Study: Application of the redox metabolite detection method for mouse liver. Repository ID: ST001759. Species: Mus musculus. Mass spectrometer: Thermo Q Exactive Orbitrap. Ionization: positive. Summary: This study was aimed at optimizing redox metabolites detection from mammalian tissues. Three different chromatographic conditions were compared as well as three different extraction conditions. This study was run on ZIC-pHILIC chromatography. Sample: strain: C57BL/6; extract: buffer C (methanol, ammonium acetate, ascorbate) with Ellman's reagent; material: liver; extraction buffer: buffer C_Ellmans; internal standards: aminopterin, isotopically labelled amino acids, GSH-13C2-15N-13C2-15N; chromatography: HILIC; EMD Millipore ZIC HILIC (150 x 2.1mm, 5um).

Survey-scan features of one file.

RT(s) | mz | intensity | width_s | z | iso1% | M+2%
10 | 144.138 | 5.3e5 | 30 | - | - | -
19 | 130.159 | 2.2e6 | 12 | - | - | -
23 | 74.096 | 5.3e7 | 20 | - | - | -
34 | 130.159 | 2.5e6 | 15 | - | - | -
37 | 74.096 | 4.0e7 | 21 | - | - | -
57 | 74.096 | 2.8e7 | 8 | - | - | -
60 | 130.159 | 3.5e6 | 44 | - | - | -
72 | 74.096 | 2.2e7 | 6 | - | - | -
76 | 74.097 | 2.2e7 | 12 | - | - | -
81 | 74.096 | 2.1e7 | 29 | - | - | -
82 | 74.099 | 1.9e5 | 6 | - | - | -
103 | 912.573 | 1.9e5 | 6 | - | - | -
105 | 836.542 | 1.7e6 | 9 | 1 | 60 | 29
105 | 577.519 | 5.6e5 | 7 | 1 | 47 | -
105 | 385.273 | 5.0e5 | 7 | - | - | -
105 | 339.289 | 4.2e5 | 9 | 1 | 28 | -
105 | 603.534 | 3.3e5 | 7 | - | - | -
105 | 337.273 | 3.0e5 | 7 | - | - | -
105 | 89.616 | 2.8e5 | 9 | - | - | -
105 | 932.622 | 2.3e5 | 6 | - | - | -
105 | 884.542 | 2.1e5 | 7 | - | - | -
106 | 627.534 | 3.3e6 | 9 | 1 | 42 | 15
106 | 904.590 | 3.3e6 | 9 | 1 | 51 | 22
106 | 812.544 | 1.8e6 | 9 | 1 | 49 | 18
106 | 887.563 | 1.1e6 | 9 | 1 | 57 | 22
106 | 84.283 | 7.7e5 | 6 | - | - | -
106 | 599.503 | 6.8e5 | 10 | 1 | 44 | -
106 | 876.558 | 6.3e5 | 9 | 1 | 45 | -
106 | 808.512 | 6.2e5 | 9 | 1 | 48 | -
106 | 638.571 | 5.1e5 | 10 | 1 | 38 | 15
106 | 930.425 | 4.9e5 | 6 | 1 | 55 | -
106 | 784.511 | 4.6e5 | 9 | 1 | 48 | 18
106 | 686.571 | 4.6e5 | 7 | 1 | 45 | 22
106 | 902.574 | 4.5e5 | 7 | 1 | 38 | -
106 | 684.555 | 4.3e5 | 7 | 1 | 41 | -
106 | 575.503 | 4.3e5 | 9 | 1 | 42 | -
106 | 885.366 | 4.2e5 | 7 | 1 | 53 | -
106 | 902.393 | 3.8e5 | 7 | 1 | 88 | -
106 | 625.519 | 3.6e5 | 9 | 1 | 59 | -
106 | 660.555 | 3.3e5 | 9 | 1 | 57 | -
106 | 601.519 | 3.0e5 | 9 | 1 | 47 | -
106 | 662.571 | 2.8e5 | 12 | 1 | 54 | -
106 | 878.570 | 2.6e5 | 12 | 1 | 49 | -
106 | 885.546 | 2.6e5 | 7 | 1 | 47 | -
106 | 810.524 | 2.6e5 | 10 | 1 | 49 | -
106 | 859.532 | 2.4e5 | 9 | 1 | 62 | -
106 | 531.407 | 2.0e5 | 10 | - | - | -
106 | 834.527 | 2.0e5 | 6 | - | - | -
106 | 313.273 | 1.8e5 | 10 | - | - | -
106 | 682.539 | 1.7e5 | 12 | - | - | -
108 | 74.096 | 1.5e7 | 10 | - | - | -
108 | 792.552 | 1.6e6 | 13 | 1 | 47 | -
108 | 610.539 | 1.1e6 | 10 | 1 | 50 | -
108 | 658.540 | 1.0e6 | 9 | 1 | 53 | -
108 | 634.540 | 8.8e5 | 9 | 1 | 46 | -
108 | 636.555 | 8.6e5 | 9 | 1 | 39 | -
108 | 612.555 | 3.5e5 | 16 | 1 | 29 | -
108 | 608.524 | 3.0e5 | 10 | 1 | 52 | -
108 | 858.598 | 1.8e5 | 15 | - | - | -
109 | 764.521 | 7.4e6 | 13 | 1 | 53 | -
109 | 790.536 | 1.9e6 | 13 | 1 | 49 | -
109 | 738.506 | 6.0e5 | 13 | 1 | 46 | -
109 | 778.536 | 4.8e5 | 12 | 1 | 51 | -
109 | 762.506 | 4.5e5 | 13 | 1 | 56 | -
109 | 84.946 | 2.3e5 | 15 | - | - | -
109 | 724.527 | 1.8e5 | 16 | 1 | 65 | -
111 | 806.568 | 5.8e7 | 15 | 1 | 50 | -
111 | 782.568 | 5.0e7 | 15 | 1 | 48 | -
111 | 784.582 | 2.5e7 | 15 | 1 | 44 | -
111 | 786.599 | 2.2e7 | 22 | 1 | 45 | 19
111 | 810.599 | 1.7e7 | 15 | 1 | 47 | 24
111 | 834.599 | 8.7e6 | 16 | 1 | 54 | 23
111 | 756.552 | 7.9e6 | 15 | 1 | 48 | -
111 | 832.584 | 7.5e6 | 13 | 1 | 52 | -
111 | 780.552 | 6.3e6 | 13 | 1 | 50 | -
111 | 768.552 | 4.8e6 | 24 | 1 | 45 | 19
111 | 732.553 | 4.5e6 | 19 | 1 | 43 | -
111 | 740.522 | 3.6e6 | 15 | 1 | 42 | -
111 | 766.535 | 3.4e6 | 13 | 1 | 39 | -
111 | 804.553 | 2.7e6 | 13 | 1 | 60 | -
111 | 84.284 | 2.4e6 | 10 | - | - | -
111 | 830.568 | 2.2e6 | 12 | 1 | 55 | -
111 | 89.618 | 1.8e6 | 13 | - | - | -
111 | 89.617 | 1.7e6 | 15 | - | - | -
111 | 86.952 | 1.6e6 | 13 | - | - | -
111 | 86.950 | 1.4e6 | 4 | - | - | -
111 | 742.536 | 1.2e6 | 15 | 1 | 35 | -
111 | 716.521 | 1.1e6 | 18 | 1 | 40 | 19
111 | 772.584 | 9.4e5 | 15 | 1 | 36 | 29
111 | 89.730 | 8.4e5 | 15 | - | - | -
111 | 89.728 | 8.0e5 | 12 | - | - | -
111 | 87.063 | 7.6e5 | 15 | - | - | -
111 | 87.062 | 6.2e5 | 13 | - | - | -
111 | 796.583 | 6.2e5 | 16 | 1 | 47 | -
111 | 854.567 | 5.2e5 | 12 | 1 | 54 | -
111 | 754.537 | 4.9e5 | 15 | 1 | 48 | -
111 | 90.066 | 4.9e5 | 10 | - | - | -
111 | 820.584 | 4.6e5 | 15 | 1 | 71 | -
111 | 87.398 | 4.6e5 | 9 | - | - | -
111 | 536.165 | 4.4e5 | 12 | 1 | 36 | 29
111 | 84.620 | 4.1e5 | 9 | - | - | -
111 | 90.065 | 4.0e5 | 10 | - | - | -
111 | 610.183 | 3.6e5 | 13 | 1 | 58 | 44
111 | 89.842 | 3.5e5 | 15 | - | - | -
111 | 87.287 | 3.1e5 | 9 | - | - | -
111 | 84.507 | 3.1e5 | 15 | - | - | -
111 | 84.619 | 3.0e5 | 7 | - | - | -
111 | 87.511 | 3.0e5 | 27 | - | - | -
111 | 790.619 | 3.0e5 | 30 | - | - | -
111 | 684.201 | 2.7e5 | 10 | 1 | 57 | 57
111 | 860.613 | 2.5e5 | 13 | 1 | 65 | -
111 | 828.552 | 2.5e5 | 16 | 1 | 63 | -
111 | 92.733 | 2.5e5 | 16 | - | - | -
111 | 84.061 | 2.5e5 | 13 | - | - | -
111 | 87.509 | 2.4e5 | 27 | - | - | -
111 | 92.509 | 2.3e5 | 12 | - | - | -
111 | 89.840 | 2.2e5 | 13 | - | - | -
111 | 759.499 | 2.1e5 | 15 | - | - | -
111 | 84.059 | 2.1e5 | 13 | - | - | -
111 | 818.567 | 2.1e5 | 13 | 1 | 54 | -
111 | 84.945 | 2.1e5 | 13 | - | - | -
111 | 92.507 | 2.0e5 | 12 | - | - | -
111 | 87.173 | 2.0e5 | 13 | - | - | -
111 | 750.540 | 2.0e5 | 13 | - | - | -
111 | 90.176 | 2.0e5 | 15 | - | - | -
111 | 86.728 | 1.9e5 | 13 | - | - | -
111 | 89.953 | 1.9e5 | 6 | - | - | -
111 | 792.588 | 1.9e5 | 12 | - | - | -
111 | 714.505 | 1.8e5 | 16 | - | - | -
111 | 706.537 | 1.7e5 | 19 | - | - | -
112 | 758.568 | 8.1e7 | 18 | 1 | 47 | -
112 | 760.582 | 3.6e7 | 22 | 1 | 40 | 12
112 | 84.285 | 2.8e6 | 19 | - | - | -
112 | 84.396 | 1.2e6 | 18 | - | - | -
112 | 84.395 | 1.0e6 | 15 | - | - | -
112 | 730.537 | 9.4e5 | 12 | 1 | 43 | -
112 | 84.509 | 9.4e5 | 24 | - | - | -
112 | 744.553 | 9.3e5 | 22 | 1 | 56 | -
112 | 184.073 | 9.1e5 | 21 | - | - | -
112 | 746.567 | 6.5e5 | 16 | 1 | 40 | -
112 | 87.176 | 6.4e5 | 15 | - | - | -
112 | 87.400 | 6.1e5 | 22 | - | - | -
112 | 84.507 | 4.4e5 | 24 | - | - | -
112 | 87.398 | 4.2e5 | 24 | - | - | -
112 | 794.604 | 4.0e5 | 15 | 1 | 40 | -
112 | 87.174 | 3.1e5 | 13 | - | - | -
112 | 87.285 | 2.4e5 | 9 | - | - | -
112 | 746.605 | 2.3e5 | 12 | 1 | 48 | -
112 | 90.178 | 2.2e5 | 16 | - | - | -
112 | 800.614 | 2.0e5 | 19 | 1 | 50 | -
114 | 125.000 | 2.5e5 | 15 | - | - | -
114 | 782.627 | 1.7e5 | 12 | - | - | -
115 | 734.568 | 2.5e6 | 25 | 1 | 39 | 12
115 | 393.285 | 2.4e6 | 12 | 1 | 21 | -
115 | 449.348 | 1.8e6 | 10 | 1 | 27 | -
115 | 86.950 | 1.1e6 | 18 | - | - | -
115 | 376.259 | 9.4e5 | 12 | 1 | 21 | -
115 | 421.317 | 9.2e5 | 10 | 1 | 18 | -
115 | 442.037 | 5.9e5 | 9 | - | - | -
115 | 84.620 | 4.0e5 | 16 | - | - | -
115 | 474.009 | 2.4e5 | 7 | - | - | -
115 | 759.629 | 2.0e5 | 16 | 1 | 41 | -
115 | 758.660 | 2.0e5 | 13 | - | - | -
117 | 84.285 | 2.3e6 | 6 | - | - | -
117 | 703.574 | 1.4e6 | 22 | 1 | 41 | -
117 | 269.226 | 5.2e5 | 40 | - | - | -
117 | 304.175 | 3.9e5 | 9 | - | - | -
117 | 237.196 | 3.0e5 | 84 | - | - | -
117 | 369.351 | 2.0e5 | 10 | - | - | -
118 | 583.323 | 2.4e5 | 12 | - | - | -
120 | 75.100 | 8.3e5 | 36 | - | - | -
123 | 568.339 | 5.7e5 | 15 | 1 | 44 | -
124 | 426.357 | 3.2e5 | 16 | - | - | -
124 | 546.355 | 2.9e5 | 10 | - | - | -
124 | 785.649 | 1.9e5 | 39 | - | - | -
126 | 524.371 | 6.1e6 | 16 | 1 | 30 | 6
126 | 522.355 | 2.3e6 | 13 | 1 | 34 | -
126 | 520.340 | 2.0e6 | 15 | 1 | 36 | -
126 | 544.340 | 8.8e5 | 15 | 1 | 40 | -
126 | 454.292 | 7.1e5 | 15 | - | - | -
126 | 480.308 | 4.2e5 | 12 | - | - | -
126 | 113.060 | 3.4e5 | 16 | - | - | -
127 | 496.340 | 1.5e7 | 16 | 1 | 25 | 7
127 | 74.096 | 1.5e7 | 31 | - | - | -
127 | 240.105 | 1.8e6 | 16 | - | - | -
127 | 813.682 | 7.1e5 | 40 | - | - | -
127 | 482.324 | 6.5e5 | 16 | 1 | 34 | -
127 | 787.665 | 4.1e5 | 36 | - | - | -
127 | 228.196 | 3.7e5 | 25 | - | - | -
127 | 115.053 | 2.9e5 | 6 | - | - | -
127 | 464.283 | 2.9e5 | 9 | - | - | -
127 | 400.341 | 2.8e5 | 13 | - | - | -
127 | 815.693 | 2.1e5 | 16 | - | - | -
127 | 510.355 | 2.1e5 | 15 | - | - | -
129 | 238.094 | 4.5e6 | 15 | - | - | -
129 | 238.001 | 6.8e5 | 13 | - | - | -
129 | 494.324 | 4.0e5 | 12 | - | - | -
130 | 220.088 | 1.9e6 | 12 | - | - | -
130 | 239.097 | 1.8e6 | 13 | - | - | -
130 | 518.322 | 3.1e5 | 16 | - | - | -
130 | 414.131 | 2.9e5 | 10 | - | - | -
130 | 128.062 | 2.9e5 | 15 | - | - | -
130 | 116.061 | 2.2e5 | 6 | - | - | -
130 | 239.997 | 2.1e5 | 15 | - | - | -
132 | 238.099 | 4.9e8 | 13 | 1 | 14 | 32
132 | 125.015 | 8.9e6 | 15 | 1 | 7 | 27
132 | 179.062 | 3.0e6 | 16 | 1 | 15 | 32
132 | 163.031 | 5.1e5 | 16 | - | - | -
132 | 235.090 | 3.8e5 | 13 | - | - | -
132 | 814.686 | 3.6e5 | 45 | - | - | -
132 | 151.031 | 2.7e5 | 12 | - | - | -
132 | 371.315 | 1.9e5 | 33 | - | - | -
132 | 141.010 | 1.7e5 | 12 | - | - | -
133 | 222.086 | 7.2e5 | 12 | 1 | 19 | -
133 | 239.090 | 4.5e5 | 13 | - | - | -
133 | 115.054 | 4.4e5 | 13 | - | - | -
133 | 189.047 | 4.0e5 | 16 | - | - | -
133 | 165.010 | 3.5e5 | 13 | - | - | -
133 | 165.047 | 3.2e5 | 13 | - | - | -
135 | 238.079 | 6.8e5 | 13 | - | - | -
135 | 152.026 | 4.4e5 | 12 | - | - | -
135 | 166.042 | 3.9e5 | 18 | - | - | -
135 | 182.063 | 2.5e5 | 12 | - | - | -
135 | 221.092 | 2.3e5 | 13 | - | - | -
136 | 207.057 | 8.9e6 | 16 | 1 | 14 | 32
136 | 254.094 | 4.2e6 | 16 | 1 | 13 | 32
136 | 244.190 | 2.1e5 | 6 | - | - | -
136 | 788.669 | 1.9e5 | 33 | - | - | -
136 | 226.180 | 1.8e5 | 18 | - | - | -
136 | 249.115 | 1.8e5 | 16 | - | - | -
136 | 516.299 | 1.7e5 | 12 | - | - | -
138 | 114.091 | 1.1e6 | 30 | - | - | -
138 | 343.295 | 4.9e5 | 10 | - | - | -
138 | 533.326 | 4.9e5 | 12 | - | - | -
138 | 400.115 | 2.3e5 | 9 | - | - | -
139 | 224.083 | 3.4e7 | 12 | 1 | 14 | 33
139 | 240.079 | 1.7e6 | 27 | 1 | 14 | 29
139 | 222.068 | 4.4e5 | 13 | - | - | -
141 | 206.073 | 2.1e5 | 9 | - | - | -
141 | 300.289 | 1.7e5 | 15 | - | - | -
142 | 251.094 | 2.3e5 | 10 | - | - | -
142 | 344.228 | 1.9e5 | 7 | - | - | -
142 | 253.100 | 1.8e5 | 7 | - | - | -
145 | 545.461 | 2.9e5 | 82 | - | - | -
145 | 84.509 | 2.2e5 | 16 | - | - | -
145 | 300.201 | 1.9e5 | 7 | - | - | -
145 | 448.290 | 1.7e5 | 18 | - | - | -
147 | 619.163 | 5.8e5 | 13 | 1 | 60 | -
147 | 430.126 | 5.0e5 | 6 | - | - | -
148 | 239.066 | 1.9e6 | 7 | - | - | -
148 | 192.159 | 6.8e5 | 7 | - | - | -
148 | 239.148 | 5.8e5 | 6 | - | - | -
148 | 284.196 | 4.4e5 | 10 | - | - | -
148 | 239.138 | 3.7e5 | 13 | - | - | -
148 | 288.217 | 2.1e5 | 6 | - | - | -
150 | 287.232 | 1.8e5 | 6 | - | - | -
151 | 74.096 | 1.1e7 | 13 | - | - | -
156 | 195.123 | 1.1e6 | 16 | 1 | 10 | -
156 | 114.091 | 7.9e5 | 9 | - | - | -
157 | 221.111 | 9.5e7 | 19 | 1 | 12 | 5
157 | 237.105 | 7.9e5 | 19 | - | - | -
157 | 222.109 | 5.7e5 | 19 | - | - | -
159 | 75.100 | 5.5e5 | 58 | - | - | -
160 | 221.102 | 8.5e5 | 18 | - | - | -
160 | 167.081 | 2.6e5 | 13 | - | - | -
162 | 181.026 | 2.4e5 | 12 | - | - | -
165 | 74.096 | 1.0e7 | 33 | - | - | -
165 | 114.091 | 8.4e5 | 73 | - | - | -
165 | 221.106 | 7.4e5 | 22 | - | - | -
165 | 902.816 | 2.9e5 | 73 | 1 | 51 | -
165 | 876.800 | 2.5e5 | 93 | - | - | -
165 | 904.830 | 2.1e5 | 58 | - | - | -
165 | 930.848 | 1.8e5 | 58 | 1 | 69 | -
171 | 170.045 | 2.5e5 | 15 | - | - | -
174 | 151.096 | 1.3e6 | 14 | 1 | 7 | -
174 | 168.123 | 3.2e5 | 12 | - | - | -
175 | 135.102 | 9.1e5 | 198 | - | - | -
177 | 260.185 | 5.8e5 | 18 | 1 | 18 | -
184 | 130.159 | 1.2e6 | 76 | - | - | -
184 | 144.982 | 8.2e5 | 43 | 1 | 4 | 48
184 | 268.960 | 4.0e5 | 42 | 1 | 10 | -
184 | 572.488 | 3.2e5 | 76 | 1 | 40 | 11
184 | 407.269 | 2.3e5 | 76 | - | - | -
187 | 102.055 | 3.9e5 | 11 | - | - | -
187 | 430.126 | 2.5e5 | 23 | 1 | 24 | 36
190 | 155.081 | 3.4e5 | 18 | - | - | -
193 | 123.055 | 5.1e7 | 13 | 1 | 7 | -
193 | 477.950 | 5.7e5 | 24 | 1 | 19 | 16
193 | 464.373 | 2.4e5 | 73 | - | - | -
195 | 74.096 | 8.3e6 | 38 | - | - | -
195 | 124.052 | 3.7e5 | 13 | - | - | -
196 | 153.066 | 3.1e5 | 18 | - | - | -
198 | 472.915 | 2.4e5 | 16 | 1 | 22 | 14
199 | 246.170 | 6.5e5 | 19 | 1 | 14 | -
202 | 250.093 | 3.4e6 | 16 | 1 | 10 | -
208 | 474.009 | 6.9e6 | 16 | 1 | 18 | 12
208 | 878.877 | 5.2e5 | 13 | 1 | 37 | 36
210 | 445.978 | 2.3e7 | 22 | 1 | 17 | 12
210 | 466.907 | 1.4e6 | 13 | 1 | 18 | 19
210 | 410.940 | 2.8e5 | 19 | 1 | 19 | -
211 | 450.933 | 4.5e6 | 13 | 1 | 17 | 13
211 | 846.904 | 4.3e5 | 10 | 1 | 36 | 29
215 | 239.175 | 1.7e5 | 22 | 1 | 18 | -
218 | 101.071 | 2.9e5 | 15 | - | - | -
221 | 185.092 | 2.0e6 | 18 | 1 | 10 | -
221 | 379.238 | 2.1e5 | 458 | - | - | -
230 | 232.154 | 3.8e6 | 21 | 1 | 12 | 1
230 | 123.055 | 4.5e5 | 65 | - | - | -
232 | 413.983 | 3.1e5 | 28 | - | - | -
234 | 150.112 | 2.2e5 | 19 | - | - | -
236 | 257.076 | 4.2e5 | 28 | 1 | 13 | -
237 | 414.006 | 5.4e7 | 25 | 1 | 16 | 8
237 | 809.977 | 1.5e6 | 23 | 1 | 35 | 24
237 | 378.968 | 4.8e5 | 25 | 1 | 16 | 10
237 | 491.983 | 2.2e5 | 41 | 1 | 23 | -
239 | 442.037 | 1.4e6 | 28 | 1 | 18 | 10
239 | 114.091 | 6.3e5 | 10 | - | - | -
242 | 74.096 | 3.9e6 | 18 | - | - | -
251 | 268.104 | 2.5e6 | 19 | 1 | 11 | -
252 | 210.043 | 2.7e5 | 12 | - | - | -
254 | 418.961 | 5.4e6 | 51 | 1 | 15 | 9
254 | 398.977 | 2.4e5 | 16 | 1 | 17 | 14
255 | 814.933 | 1.8e6 | 59 | 1 | 37 | 22
255 | 434.935 | 8.5e5 | 63 | 1 | 16 | 14
258 | 180.087 | 3.9e5 | 29 | - | - | -
261 | 220.118 | 7.5e5 | 18 | 1 | 10 | -
262 | 74.096 | 4.8e6 | 25 | - | - | -
265 | 836.914 | 3.7e5 | 62 | - | - | -
265 | 157.170 | 2.1e5 | 43 | - | - | -
271 | 136.062 | 8.1e5 | 22 | 1 | 9 | -
273 | 289.055 | 2.9e5 | 21 | 1 | 14 | -
274 | 334.113 | 1.8e5 | 19 | 1 | 16 | -
277 | 74.096 | 3.9e6 | 7 | - | - | -
285 | 218.139 | 2.4e6 | 19 | 1 | 10 | -
285 | 114.066 | 4.8e5 | 18 | 1 | 5 | -
289 | 301.049 | 4.4e5 | 37 | - | - | -
290 | 74.097 | 3.9e6 | 6 | - | - | -
290 | 141.066 | 3.6e5 | 22 | - | - | -
295 | 166.086 | 4.4e6 | 19 | 1 | 10 | -
295 | 74.096 | 4.3e6 | 15 | - | - | -
295 | 120.081 | 2.7e6 | 19 | 1 | 8 | -
295 | 176.114 | 1.3e6 | 19 | - | - | -
295 | 129.105 | 5.7e5 | 21 | - | - | -
295 | 413.138 | 2.7e5 | 21 | 1 | 27 | -
296 | 158.118 | 2.1e6 | 19 | 1 | 9 | -
296 | 572.488 | 2.8e5 | 246 | - | - | -
304 | 276.180 | 1.9e5 | 22 | - | - | -
305 | 201.087 | 2.2e5 | 34 | - | - | -
305 | 427.074 | 1.9e5 | 28 | - | - | -
307 | 74.096 | 4.2e6 | 31 | - | - | -
311 | 137.046 | 8.7e6 | 10 | - | - | -
311 | 440.943 | 3.6e5 | 82 | - | - | -
314 | 148.060 | 6.2e5 | 66 | - | - | -
316 | 137.046 | 9.4e6 | 10 | 1 | 6 | -
316 | 182.104 | 5.0e5 | 21 | 1 | 8 | -
317 | 159.028 | 2.3e5 | 22 | - | - | -
322 | 782.569 | 4.2e5 | 6 | - | - | -
322 | 806.569 | 4.1e5 | 6 | 1 | 49 | -
322 | 284.197 | 2.5e5 | 127 | - | - | -
325 | 132.102 | 1.2e6 | 8 | - | - | -
326 | 464.373 | 2.2e5 | 269 | - | - | -
329 | 407.269 | 2.4e5 | 270 | - | - | -
332 | 262.165 | 2.2e5 | 21 | 1 | 13 | -
335 | 144.102 | 4.1e6 | 20 | 1 | 8 | -
335 | 132.102 | 2.1e6 | 18 | 1 | 5 | -
335 | 86.096 | 5.9e5 | 23 | 1 | 6 | -
343 | 130.159 | 1.4e6 | 114 | - | - | -
344 | 74.096 | 4.5e6 | 18 | - | - | -
344 | 114.091 | 6.8e5 | 104 | - | - | -
344 | 367.005 | 2.3e5 | 27 | - | - | -
349 | 162.076 | 4.2e5 | 24 | - | - | -
349 | 436.342 | 2.9e5 | 260 | - | - | -
350 | 238.099 | 1.6e6 | 6 | 1 | 13 | 31
350 | 130.159 | 1.5e6 | 33 | - | - | -
350 | 114.091 | 7.4e5 | 18 | - | - | -
350 | 221.111 | 4.6e5 | 12 | - | - | -
352 | 198.087 | 1.7e6 | 11 | 1 | 9 | -
352 | 219.097 | 1.2e6 | 11 | 1 | 11 | -
352 | 241.079 | 2.9e5 | 11 | - | - | -
353 | 204.123 | 2.5e7 | 20 | 1 | 10 | 1
356 | 269.088 | 5.7e6 | 21 | 1 | 11 | 1
356 | 291.070 | 2.9e6 | 24 | 1 | 10 | 1
356 | 314.146 | 6.9e5 | 21 | 1 | 13 | -
358 | 137.046 | 1.8e7 | 21 | 1 | 6 | -
358 | 559.151 | 3.5e5 | 17 | 1 | 26 | -
358 | 118.081 | 2.8e5 | 12 | - | - | -
358 | 138.043 | 2.6e5 | 20 | - | - | -
358 | 141.066 | 1.7e5 | 15 | - | - | -
359 | 74.097 | 4.0e6 | 14 | - | - | -
359 | 139.119 | 4.3e5 | 21 | - | - | -
361 | 130.050 | 3.0e5 | 18 | - | - | -
362 | 118.086 | 7.1e7 | 11 | 1 | 0 | 1
362 | 307.044 | 6.3e5 | 26 | - | - | -
364 | 118.092 | 2.1e5 | 17 | - | - | -
365 | 74.096 | 4.9e6 | 9 | - | - | -
365 | 119.090 | 4.9e6 | 18 | 1 | 2 | -
365 | 118.091 | 6.6e5 | 17 | 1 | 14 | 61
367 | 118.082 | 4.9e5 | 14 | - | - | -
367 | 119.083 | 3.1e5 | 18 | - | - | -
367 | 118.052 | 1.8e5 | 15 | - | - | -
